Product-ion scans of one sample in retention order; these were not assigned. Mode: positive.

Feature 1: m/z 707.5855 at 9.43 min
	704.495	999
	365.138	674
	704.993	485
	703.996	454
	705.506	447
	173.155	377
	705.995	363
	175.133	237
	231.196	182
	232.200	175
	699.041	171
	283.265	161
	115.112	147
	347.270	136
	366.136	136
	117.089	133
	669.963	133
	227.204	126
	633.414	122
	699.539	122
	688.001	119
	695.985	115
	700.014	115
	280.689	105
	214.154	94
	370.805	94
	705.838	94
	670.478	91

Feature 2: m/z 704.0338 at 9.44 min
	700.489	999
	669.470	593
	699.985	520
	365.137	479
	173.150	438
	283.260	438
	117.091	382
	700.994	333
	702.009	317
	251.162	284
	519.320	284
	115.111	244
	702.183	219
	702.235	219
	309.208	211
	606.334	211
	701.889	211
	284.261	203
	174.156	195
	175.161	195
	286.171	195
	614.666	195
	256.228	187
	669.954	187
	234.188	179

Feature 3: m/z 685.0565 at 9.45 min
	173.153	999
	231.195	497
	298.742	445
	115.110	434
	233.174	409
	269.720	297
	327.764	273
	356.784	262
	117.090	219
	270.222	213
	289.237	194
	214.153	188
	175.132	173
	174.156	151
	232.198	151
	272.198	138
	243.175	129
	347.276	125
	291.216	122
	299.241	117
	301.219	99
	241.199	96
	157.119	95
	330.235	95
	385.802	95
	328.258	93
	443.844	92
	405.317	86
	429.284	79
	406.327	77
	357.284	73
	388.776	73
	485.341	71
	159.136	70
	388.281	70

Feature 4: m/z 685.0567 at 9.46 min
	173.154	999
	231.195	665
	269.719	415
	115.111	369
	233.174	260
	298.740	255
	327.760	225
	117.090	177
	270.220	174
	299.241	158
	243.176	157
	289.237	154
	356.781	143
	175.133	134
	301.218	134
	347.277	128
	272.197	123
	174.156	122
	232.199	102
	405.320	101
	330.239	92
	291.214	91
	328.264	85
	272.696	81
	241.199	80
	214.151	73
	357.285	70
	385.805	66
	388.280	63
	424.332	61
	349.262	55
	414.820	55
	429.277	53
	290.239	51
	415.325	51
	443.843	49

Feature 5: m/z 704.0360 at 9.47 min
	700.490	999
	699.992	555
	173.153	346
	115.111	255
	175.132	196
	700.997	192
	117.091	175
	231.191	175
	365.138	154
	685.534	150
	233.172	147
	701.500	147
	118.095	136
	685.001	126
	700.109	126
	699.038	115
	291.215	108
	445.246	108
	329.176	101

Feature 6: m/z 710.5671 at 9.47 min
	707.546	999
	708.050	968
	708.550	339
	709.052	162
	706.978	84
	707.479	76
	115.111	71
	173.153	56
	699.533	47
	707.981	38
	685.026	33
	706.464	28
	708.980	27
	289.235	25
	699.033	24
	365.132	23
	231.196	23

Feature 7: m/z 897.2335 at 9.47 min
	173.153	999
	115.111	772
	117.090	527
	698.482	509
	699.485	418
	233.173	336
	116.115	327
	289.233	327
	231.193	318
	232.201	318
	700.008	309
	175.131	291
	407.305	264
	145.133	254
	115.075	245
	690.183	245
	204.157	236
	291.217	227
	431.291	227
	698.989	227
	855.957	218
	889.825	218
	504.356	209
	600.045	209
	347.285	200
	732.951	200
	797.560	200
	174.142	191
	185.138	191
	289.199	191
	380.296	191
	503.352	191
	697.991	191
	831.611	191
	174.160	182
	349.265	182

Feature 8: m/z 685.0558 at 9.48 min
	173.153	999
	231.195	512
	115.112	358
	298.740	317
	327.762	316
	233.175	286
	289.236	266
	356.782	252
	117.090	244
	269.720	232
	385.801	146
	270.222	144
	175.132	140
	243.177	126
	347.279	109
	174.156	101
	330.241	99
	328.264	99
	299.242	95
	232.197	87
	214.155	86
	291.215	86
	301.217	84
	405.324	79
	272.194	76
	241.200	72
	357.281	71
	301.719	66
	359.262	64
	349.256	61
	250.204	61
	414.825	60
	330.739	54
	388.276	52
	328.761	50

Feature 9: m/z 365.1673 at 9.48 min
	267.234	999
	107.962	741
	273.139	709
	165.077	612
	226.952	612
	236.167	612

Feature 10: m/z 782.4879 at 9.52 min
	698.485	999
	698.988	875
	699.492	271
	699.985	184
	697.507	60
	700.496	56
	780.583	50
	698.689	42
	780.238	39
	698.808	38
	706.467	38
	740.950	38
	779.572	38
	779.948	36
	329.201	35
	447.868	35
	660.477	35
	699.223	35
	691.046	33
	696.508	33
	778.551	33
	107.967	31
	117.093	31
	269.256	31
	311.299	31
	697.568	31
	701.001	31
	779.234	31
	175.124	30
	477.353	30
	491.972	30
	696.880	30
	696.983	30
	697.017	30
	697.363	30
	704.473	30

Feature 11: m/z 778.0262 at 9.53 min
	698.487	999
	698.987	828
	699.492	351
	696.007	296
	696.506	244
	699.997	228
	775.566	125
	775.061	124
	694.038	92
	697.009	90
	778.033	87
	776.059	75
	693.527	61
	697.516	61
	694.530	56
	698.030	47
	774.536	44
	273.185	42
	349.265	42
	752.429	37
	115.108	35
	173.151	35
	438.306	35
	667.476	35
	709.473	35
	709.994	35
	622.806	33
	774.236	33
	174.158	31
	695.033	31
	700.987	31
	698.639	30
	700.500	28

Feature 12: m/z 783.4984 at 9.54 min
	698.487	999
	698.988	852
	699.488	631
	699.987	203
	729.246	74
	615.502	69
	117.090	62
	698.408	62
	127.912	60
	129.088	58
	515.900	58
	649.882	53
	700.511	53
	781.449	53
	259.196	51
	372.240	51
	385.767	48
	710.460	48
	741.934	48
	741.994	48
	781.060	48
	253.074	46
	374.357	46
	669.948	46
	696.423	46
	699.817	46
	707.966	46
	330.157	44
	337.100	44
	379.909	44
	613.227	44
	703.987	44
	707.479	44
	780.605	32
	699.345	30

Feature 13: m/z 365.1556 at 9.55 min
	243.105	999
	195.099	674
	129.982	574
	192.941	549
	329.226	525
	245.204	500
	324.001	474
	363.250	474

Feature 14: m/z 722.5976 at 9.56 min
	117.088	999
	173.153	794
	685.005	794
	231.195	772
	298.792	636
	622.433	636
	719.514	613
	720.895	590
	380.254	567
	714.054	567
	284.814	522
	715.221	522
	716.280	522
	103.076	500
	195.799	500
	204.146	500
	307.257	477
	348.185	477
	531.405	477
	720.206	477
	299.948	454
	559.057	454
	717.152	454
	129.987	431
	271.187	431
	282.280	431
	445.179	431
	719.028	431

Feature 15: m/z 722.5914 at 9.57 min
	173.154	999
	720.546	923
	115.113	773
	117.091	716
	685.523	697
	192.944	584
	261.213	509
	686.045	509
	327.752	490
	452.775	490
	698.485	490
	714.534	490
	101.097	471
	472.881	471
	720.045	471
	282.216	452
	99.082	433
	233.175	433
	330.237	433
	159.144	415
	298.737	415
	299.246	415
	610.380	415
	685.027	415
	698.434	415
	443.800	396

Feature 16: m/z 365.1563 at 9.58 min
	197.970	999
	129.989	869
	363.167	825
	244.102	695

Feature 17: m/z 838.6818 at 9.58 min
	173.152	999
	101.093	687
	836.605	687
	117.088	671
	115.110	624
	233.173	593
	698.493	593
	231.191	546
	429.288	484
	836.651	484
	115.071	406
	250.201	359
	424.329	359
	625.041	359
	800.583	359
	139.914	343
	698.982	343
	825.612	343
	834.611	343
	836.939	343
	335.882	328
	699.463	328
	738.478	328
	175.132	312
	232.194	312
	158.040	297
	272.187	297
	313.200	297
	349.254	297
	503.901	297
	540.408	297
	631.634	297
	679.466	297
	802.176	297
	830.229	297
	836.841	297

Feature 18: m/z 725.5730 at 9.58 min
	723.053	999
	722.555	679
	723.555	519
	714.040	132
	724.051	125
	173.153	122
	269.717	87
	231.193	78
	699.500	75
	284.826	66
	243.167	64
	387.274	64
	115.072	61
	287.984	61
	117.088	59
	157.122	59
	174.155	59
	301.213	54
	717.515	54
	290.225	52
	700.038	52
	116.116	49
	226.949	49
	243.939	49
	385.900	49
	714.935	49
	722.200	49
	722.854	49

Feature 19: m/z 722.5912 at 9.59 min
	173.155	999
	714.039	999
	714.544	917
	115.111	698
	720.549	616
	175.129	588
	715.051	534
	117.090	465
	720.203	452
	231.197	438
	215.162	424
	662.461	411
	715.854	411
	174.154	397
	233.178	383
	718.509	369
	423.846	356
	720.034	356
	301.002	342
	685.490	342

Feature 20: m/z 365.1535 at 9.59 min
	192.950	999
	349.243	833
	184.886	766
	217.044	766
	158.961	700
	349.291	700
	123.934	633
	226.946	633

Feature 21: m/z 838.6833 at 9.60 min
	173.150	999
	115.111	422
	232.201	284
	833.600	284
	370.267	260
	289.234	211
	195.149	195
	699.015	195
	762.392	195
	837.004	195
	830.967	187
	175.129	179
	185.129	179
	321.177	179
	346.928	179
	366.193	179
	830.625	179
	832.056	179
	102.093	171
	463.832	171
	698.489	171
	774.982	171
	233.178	162
	234.170	162
	337.115	162
	359.256	162
	405.307	162
	409.291	162
	773.394	162
	834.672	154

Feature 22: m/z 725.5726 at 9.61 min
	723.054	999
	722.554	908
	723.556	479
	724.055	148
	173.152	117
	714.038	100
	117.090	65
	233.174	56
	714.537	54
	231.196	52
	115.113	51
	175.131	26
	722.048	21

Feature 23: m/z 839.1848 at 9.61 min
	117.091	999
	173.154	941
	233.178	592
	371.244	592
	231.195	500
	115.074	441
	115.112	430
	793.528	348
	503.327	302
	108.091	290
	122.927	290
	186.118	290
	203.162	290
	387.268	267
	409.267	267
	728.494	267
	111.046	255
	232.195	255
	480.391	255
	215.162	244
	243.945	244
	273.201	244
	311.224	244
	525.336	244
	822.484	244
	831.369	244
	831.415	244
	157.124	232
	165.927	232
	173.115	232
	463.896	232
	810.407	232
	833.597	232

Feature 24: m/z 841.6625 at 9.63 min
	839.137	999
	838.636	904
	839.641	759
	840.142	303
	173.152	201
	233.176	128
	837.983	128
	115.110	102
	231.197	95
	175.131	87
	729.038	76
	414.837	67
	429.277	67
	601.417	65
	235.169	58
	480.395	58
	117.091	56
	159.138	54
	673.804	54
	290.231	52
	543.389	52
	804.916	52
	295.263	50
	108.084	48
	116.114	48
	837.912	48
	839.925	45

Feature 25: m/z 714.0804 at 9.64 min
	173.154	999
	298.738	782
	115.110	650
	269.719	533
	231.198	508
	356.781	500
	347.282	458
	117.092	441
	414.823	441
	233.175	433
	327.759	399
	289.235	383
	365.789	358
	272.196	350
	359.762	350
	710.029	341
	385.806	333
	386.823	333
	443.844	333
	359.253	316
	386.310	316
	175.134	308
	299.239	275
	446.326	258
	710.532	250
	217.182	241
	429.288	241
	243.174	233
	326.248	233
	291.293	225
	301.721	225
	284.821	216
	547.875	216
	101.101	208
	503.352	208
	711.877	208

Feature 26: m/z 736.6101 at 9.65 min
	733.517	999
	733.019	560
	173.153	527
	734.029	398
	231.194	263
	117.090	250
	728.552	236
	734.521	230
	733.648	196
	498.587	175
	239.156	162
	667.748	155
	698.979	155
	130.991	149
	308.325	149
	115.111	142
	729.081	142
	733.766	142
	734.212	142
	175.136	135
	310.700	135
	389.242	135
	424.240	135
	669.095	135
	728.065	135
	732.306	135
	107.968	128
	307.244	128
	570.782	128
	617.425	128
	628.940	128
	728.598	128

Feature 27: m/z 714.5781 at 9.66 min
	173.153	999
	231.195	609
	115.111	534
	233.175	456
	327.762	406
	117.089	359
	174.155	347
	175.133	325
	289.238	312
	269.718	297
	298.740	281
	301.215	253
	251.187	222
	414.815	206
	270.219	200
	291.216	197
	241.202	144
	347.275	137
	232.179	131
	328.260	131
	330.238	128
	444.349	128
	367.275	125
	424.324	125
	330.743	122
	544.395	122
	250.203	119
	272.199	119
	301.720	119
	311.217	119
	177.153	116
	356.784	116
	349.261	106
	657.492	103
	394.817	100

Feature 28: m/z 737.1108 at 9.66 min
	735.494	999
	734.018	284
	173.153	259
	733.524	255
	734.525	241
	115.111	211
	733.023	197
	117.091	171
	231.197	157
	714.042	113
	619.115	109
	424.337	106
	233.176	98
	670.746	98
	193.047	91
	735.023	91
	735.176	91
	213.186	88
	728.068	84
	732.453	84
	502.835	80
	649.502	80
	727.675	80
	728.562	80

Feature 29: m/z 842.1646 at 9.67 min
	839.138	999
	838.635	792
	839.641	666
	840.141	454
	173.153	346
	117.089	149
	115.111	141
	840.641	113
	175.133	108
	728.003	99
	830.634	84
	118.095	69
	231.194	69
	289.238	66
	233.175	53
	272.204	53
	727.511	53
	174.154	48
	840.481	48
	830.129	45
	269.139	39
	311.211	37
	347.280	37
	440.363	37
	628.710	37
	839.562	37

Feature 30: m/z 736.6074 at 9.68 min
	733.014	999
	733.519	961
	734.020	624
	115.111	420
	173.155	412
	117.091	409
	735.011	348
	728.560	329
	734.520	306
	231.194	242
	115.075	170
	233.174	163
	725.005	136
	716.737	117
	729.046	117
	732.551	114
	299.734	98
	728.050	98
	251.164	95
	192.948	91
	734.663	91

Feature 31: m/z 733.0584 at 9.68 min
	729.014	999
	729.517	642
	730.011	578
	173.152	535
	730.513	378
	699.002	314
	731.519	300
	115.110	293
	117.092	250
	233.180	243
	503.296	228
	728.049	221
	725.506	185
	356.788	178
	730.998	178
	728.002	171
	728.508	164
	730.847	164
	260.931	157
	270.160	157
	313.266	157
	726.001	157

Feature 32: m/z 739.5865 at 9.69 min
	737.071	999
	736.565	967
	737.571	527
	738.073	174
	735.497	91
	173.152	73
	736.494	69
	737.493	61
	117.092	59
	714.542	51
	736.000	42
	737.003	41
	175.133	39
	255.153	39
	728.055	36
	734.895	35
	737.353	35
	736.402	33
	233.171	32
	735.878	28
	738.007	27
	728.941	26
	737.242	26
	289.235	25
	227.192	23
	231.202	23
	313.266	23
	373.250	23
	380.956	23
	409.275	23
	517.889	23
	401.298	22
	535.055	22

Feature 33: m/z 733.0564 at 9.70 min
	729.012	999
	729.510	787
	117.092	520
	173.153	319
	730.019	249
	728.508	234
	728.048	204
	116.114	186
	231.194	163
	725.008	156
	347.283	141
	370.788	137
	115.115	134
	329.179	134
	730.520	130
	233.176	123
	503.296	111
	261.728	104
	579.368	100
	609.414	100
	729.278	100
	729.392	97

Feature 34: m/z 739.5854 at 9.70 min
	737.071	999
	736.569	785
	737.569	362
	738.070	165
	115.112	80
	737.000	80
	735.999	69
	117.091	68
	736.494	63
	735.493	51
	173.153	43
	231.198	29

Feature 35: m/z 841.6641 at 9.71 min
	839.140	999
	838.638	736
	839.642	484
	173.153	221
	840.141	205
	115.111	130
	117.091	90
	231.195	63
	233.175	59
	175.135	56
	289.234	52
	728.011	48
	118.093	40
	116.114	39
	429.290	39
	427.301	37
	159.135	31
	795.548	31
	485.343	30
	145.121	30
	725.023	30
	727.504	28
	602.459	27
	185.135	25
	349.264	25
	833.610	25
	407.305	24
	465.345	24
	282.210	23

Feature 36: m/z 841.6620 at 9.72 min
	838.638	999
	839.140	871
	839.642	544
	840.146	226
	173.153	207
	115.111	175
	233.175	106
	117.092	76
	830.621	76
	231.198	72
	830.119	61
	185.134	60
	728.014	51
	839.942	48
	214.154	45
	175.136	42
	727.509	42
	289.233	39
	727.007	38
	407.303	37
	729.003	37
	349.253	35
	174.157	34
	232.202	33
	796.544	32
	115.077	31
	369.278	31
	357.288	30
	371.237	30
	838.888	30
	203.159	29

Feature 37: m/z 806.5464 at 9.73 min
	727.509	999
	725.029	671
	728.008	671
	725.533	297
	728.510	278
	726.031	269
	722.550	182
	723.056	167
	802.607	145
	804.072	136
	804.579	130
	729.024	114
	173.153	108
	804.926	102
	726.249	93
	729.513	90
	803.895	87
	723.396	84
	724.564	84
	758.489	80
	661.960	77
	740.668	77
	117.088	74
	724.056	71
	803.258	71
	102.103	68
	715.025	68
	723.557	68
	725.382	68
	187.082	65
	189.147	65
	231.198	65
	309.296	65
	469.316	65
	503.388	65
	595.671	65

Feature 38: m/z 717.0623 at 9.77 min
	714.039	999
	714.542	726
	173.154	477
	715.045	352
	231.196	222
	115.111	198
	298.739	166
	233.175	165
	289.239	129
	117.091	119
	715.541	116
	269.720	113
	385.800	79
	291.217	74
	175.133	67
	327.762	64
	356.779	62
	243.177	61
	357.282	58
	272.197	54
	301.217	52
	309.230	52
	270.221	48
	299.742	47
	174.155	45
	472.863	43
	176.135	42
	214.156	41
	347.282	41
	234.178	41
	330.741	38
	330.240	36
	359.763	35
	232.198	31
	388.779	31
	405.319	31

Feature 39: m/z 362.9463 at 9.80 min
	226.950	999
	105.033	899
	107.966	759
	158.966	739
	163.073	579
	190.903	539
	90.975	460
	123.944	400
	361.138	340
	164.078	300
	192.943	280

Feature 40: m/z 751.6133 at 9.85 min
	175.133	999
	231.192	825
	117.090	804
	232.197	586
	512.805	565
	600.870	565
	168.109	543
	488.750	521
	709.699	521
	748.145	521
	203.071	500
	240.903	500
	173.159	478
	107.967	456
	243.936	456
	291.214	456
	369.790	456
	500.783	456
	749.529	456
	159.140	434
	323.874	434
	328.084	434
	364.807	434
	437.870	434
	714.560	434
	747.563	434
	115.105	413
	184.090	413
	242.932	413
	365.146	413
	601.426	413
	648.729	413
	744.658	413
	371.834	369
	581.744	369

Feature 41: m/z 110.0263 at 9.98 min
	99.015	999
	101.012	406
	106.019	212
	89.929	203
	90.006	178
	92.898	178

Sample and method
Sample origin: Homo sapiens
Acquired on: maXis
Material: skin swab
Title: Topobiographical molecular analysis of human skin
